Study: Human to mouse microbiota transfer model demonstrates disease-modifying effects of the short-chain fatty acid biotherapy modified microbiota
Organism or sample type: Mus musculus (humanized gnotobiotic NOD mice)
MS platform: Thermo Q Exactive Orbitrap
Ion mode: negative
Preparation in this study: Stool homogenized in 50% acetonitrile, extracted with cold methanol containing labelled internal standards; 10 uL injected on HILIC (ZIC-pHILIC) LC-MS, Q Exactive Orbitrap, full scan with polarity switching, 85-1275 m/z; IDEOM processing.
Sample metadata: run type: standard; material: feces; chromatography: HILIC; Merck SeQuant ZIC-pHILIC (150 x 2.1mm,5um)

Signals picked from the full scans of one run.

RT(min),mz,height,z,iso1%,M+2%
16.72,369.852,1.1e5,-,-,-
16.72,386.866,3.3e4,-,-,-
16.74,246.930,6.6e4,-,-,-
16.74,100.973,4.0e4,-,-,-
16.74,564.791,3.6e4,-,-,-
16.74,94.970,3.5e4,-,-,-
16.74,284.268,3.5e4,-,-,-
16.74,712.742,3.3e4,-,-,-
16.75,475.816,8.2e4,1,44,-
16.75,432.814,6.9e4,-,-,-
16.75,508.802,5.6e4,-,-,-
16.75,377.841,5.3e4,-,-,-
16.75,840.694,4.4e4,-,-,-
16.75,444.800,4.3e4,-,-,-
16.77,402.838,1.1e5,-,-,-
16.77,316.870,9.2e4,-,-,-
16.77,304.860,7.3e4,-,-,-
16.77,419.828,6.1e4,-,-,-
16.77,483.804,4.3e4,-,-,-
16.77,114.993,4.0e4,-,-,-
16.77,378.832,3.4e4,-,-,-
16.79,408.854,4.9e4,-,-,-
16.80,115.010,5.0e4,-,-,-
16.80,423.831,3.8e4,-,-,-
16.80,634.765,3.5e4,-,-,-
16.80,616.737,3.4e4,-,-,-
16.80,484.800,3.3e4,-,-,-
16.82,447.833,9.2e4,-,-,-
16.82,528.800,6.6e4,-,-,-
16.82,360.851,5.9e4,-,-,-
16.82,370.848,3.6e4,-,-,-
16.82,692.723,3.4e4,-,-,-
16.83,410.824,2.2e5,-,-,-
16.83,532.763,4.3e4,-,-,-
16.85,450.815,1.4e5,-,-,-
16.85,433.829,5.6e4,-,-,-
16.85,157.014,4.4e4,-,-,-
16.85,566.759,3.5e4,-,-,-
16.86,441.817,4.7e4,-,-,-
16.90,172.917,1.1e5,-,-,-
16.91,179.056,8.5e4,-,-,-
16.91,278.881,8.0e4,-,-,-
16.91,357.843,4.7e4,-,-,-
16.93,100.978,3.4e4,-,-,-
16.94,478.834,5.5e4,-,-,-
16.99,156.952,3.2e4,-,-,-
17.02,484.096,6.3e4,1,29,-
17.02,118.958,5.2e4,-,-,-
17.02,506.078,3.9e4,-,-,-
17.06,462.114,1.6e5,1,24,-
17.06,360.827,3.7e4,-,-,-
17.06,590.060,3.5e4,-,-,-
17.09,220.887,5.2e4,-,-,-
17.12,220.565,3.9e4,-,-,-
17.15,94.985,3.9e4,-,-,-
17.18,578.773,4.7e4,-,-,-
17.18,514.801,3.5e4,-,-,-
17.20,544.773,4.0e4,-,-,-
17.28,505.794,4.8e4,-,-,-
17.28,313.864,3.6e4,-,-,-
17.28,122.025,3.4e4,-,-,-
17.28,324.855,3.2e4,-,-,-
17.30,296.873,8.7e4,-,-,-
17.30,486.814,3.3e4,-,-,-
17.31,480.797,3.6e4,-,-,-
17.33,391.842,7.9e4,-,-,-
17.34,198.954,5.0e4,-,-,-
17.34,247.912,4.4e4,-,-,-
17.38,306.897,1.3e5,-,-,-
17.38,664.738,3.9e4,-,-,-
17.38,465.818,3.6e4,-,-,-
17.38,293.865,3.4e4,-,-,-
17.39,611.144,1.2e5,1,25,-
17.39,305.069,3.8e4,-,-,-
17.41,525.791,4.0e4,-,-,-
17.44,533.778,4.3e4,-,-,-
17.46,232.896,4.5e4,-,-,-
17.46,656.748,3.9e4,-,-,-
17.47,263.888,4.1e4,-,-,-
17.50,94.970,4.1e4,-,-,-
17.50,100.974,4.0e4,-,-,-
17.54,94.985,3.6e4,-,-,-
17.54,286.892,3.3e4,-,-,-
17.58,450.842,4.0e4,-,-,-
17.62,408.831,3.3e4,-,-,-
17.63,497.807,5.6e4,-,-,-
17.63,280.905,4.5e4,-,-,-
17.63,466.816,3.5e4,-,-,-
17.65,510.772,5.3e4,-,-,-
17.65,325.877,3.7e4,-,-,-
17.65,634.765,3.4e4,-,-,-
17.66,553.796,4.0e4,-,-,-
17.68,358.857,8.9e4,-,-,-
17.68,489.821,3.5e4,-,-,-
17.70,180.958,6.4e4,-,-,-
17.71,361.865,1.6e5,-,-,-
17.71,517.802,4.4e4,-,-,-
17.74,173.957,8.9e4,-,-,-
17.76,428.826,6.3e4,-,-,-
17.76,252.893,5.7e4,-,-,-
17.76,611.757,3.9e4,-,-,-
17.78,255.901,2.0e5,-,-,-
17.78,411.840,7.0e4,-,-,-
17.78,296.885,3.5e4,-,-,-
17.79,558.775,5.8e4,-,-,-
17.81,494.800,1.0e5,-,-,-
17.82,235.954,1.2e5,-,-,-
17.82,305.874,9.1e4,-,-,-
17.82,461.815,4.2e4,-,-,-
17.84,256.890,1.1e5,-,-,-
17.84,388.833,8.9e4,-,-,-
17.84,514.797,4.1e4,-,-,-
17.84,444.828,3.8e4,-,-,-
17.86,438.808,3.5e4,-,-,-
17.87,174.056,5.6e4,-,-,-
17.87,520.813,4.9e4,-,-,-
17.87,210.932,4.2e4,-,-,-
17.89,341.869,1.9e5,-,-,-
17.89,322.863,6.9e4,-,-,-
17.89,453.832,4.5e4,-,-,-
17.89,465.817,3.6e4,-,-,-
17.90,174.954,7.7e4,-,-,-
17.90,581.781,3.5e4,-,-,-
17.92,338.860,1.1e5,-,-,-
17.92,464.823,6.4e4,-,-,-
17.92,550.786,5.9e4,-,-,-
17.92,370.847,3.7e4,-,-,-
17.94,235.905,2.0e5,-,-,-
17.94,285.878,7.5e4,-,-,-
17.95,628.765,4.6e4,-,-,-
17.95,386.865,3.4e4,-,-,-
17.97,480.797,3.5e4,-,-,-
18.00,600.764,5.5e4,-,-,-
18.00,567.778,3.4e4,-,-,-
18.02,382.857,4.4e4,-,-,-
18.02,423.831,4.3e4,-,-,-
18.03,308.883,1.8e5,-,-,-
18.03,362.856,8.0e4,-,-,-
18.03,134.973,4.9e4,-,-,-
18.05,202.918,8.8e4,-,-,-
18.05,468.827,4.3e4,-,-,-
18.05,227.916,4.2e4,-,-,-
18.05,435.842,3.4e4,-,-,-
18.05,94.986,3.4e4,-,-,-
18.07,452.811,7.9e4,-,-,-
18.07,443.826,3.4e4,-,-,-
18.08,100.996,3.5e4,-,-,-
18.08,94.991,3.5e4,-,-,-
18.08,656.745,3.4e4,-,-,-
18.08,296.884,3.4e4,-,-,-
18.10,478.833,4.5e4,-,-,-
18.10,570.783,4.1e4,-,-,-
18.10,650.735,3.7e4,-,-,-
18.11,398.832,3.6e4,-,-,-
18.13,536.786,4.7e4,-,-,-
18.13,409.826,3.6e4,-,-,-
18.13,334.855,3.5e4,-,-,-
18.15,196.936,8.2e4,-,-,-
18.15,415.843,4.8e4,-,-,-
18.16,444.827,3.9e4,-,-,-
18.19,542.800,4.3e4,-,-,-
18.23,188.957,4.6e4,-,-,-
18.23,300.895,3.8e4,-,-,-
18.24,98.967,2.0e5,-,-,-
18.26,420.823,5.4e4,-,-,-
18.27,412.834,6.1e4,-,-,-
18.27,333.883,5.2e4,-,-,-
18.31,387.837,4.0e4,-,-,-
18.31,314.858,3.4e4,-,-,-
18.32,390.844,5.1e4,-,-,-
18.32,432.833,3.7e4,-,-,-
18.32,308.960,3.5e4,-,-,-
18.34,367.840,3.9e4,-,-,-
18.36,317.866,4.6e4,-,-,-
18.36,358.934,3.4e4,-,-,-
18.37,490.114,5.5e4,-,-,-
18.39,98.967,1.9e5,-,-,-
18.39,325.948,4.0e4,-,-,-
18.39,151.026,3.8e4,-,-,-
18.39,440.974,3.5e4,-,-,-
18.40,406.999,1.1e5,-,-,-
18.40,326.868,6.0e4,-,-,-
18.40,305.952,4.2e4,-,-,-
18.40,337.862,4.2e4,-,-,-
18.42,379.849,5.6e4,-,-,-
18.44,309.879,8.1e4,-,-,-
18.44,359.853,7.1e4,-,-,-
18.44,283.069,4.0e4,-,-,-
18.45,329.875,6.2e4,-,-,-
18.45,365.039,4.9e4,-,-,-
18.45,376.842,3.6e4,-,-,-
18.45,402.808,3.4e4,-,-,-
18.47,355.846,4.5e4,-,-,-
18.47,429.824,3.7e4,-,-,-
18.47,440.819,3.4e4,-,-,-
18.48,436.836,8.1e4,-,-,-
18.48,461.002,4.7e4,-,-,-
18.48,335.850,4.6e4,-,-,-
18.48,356.844,3.5e4,-,-,-
18.48,526.947,3.4e4,-,-,-
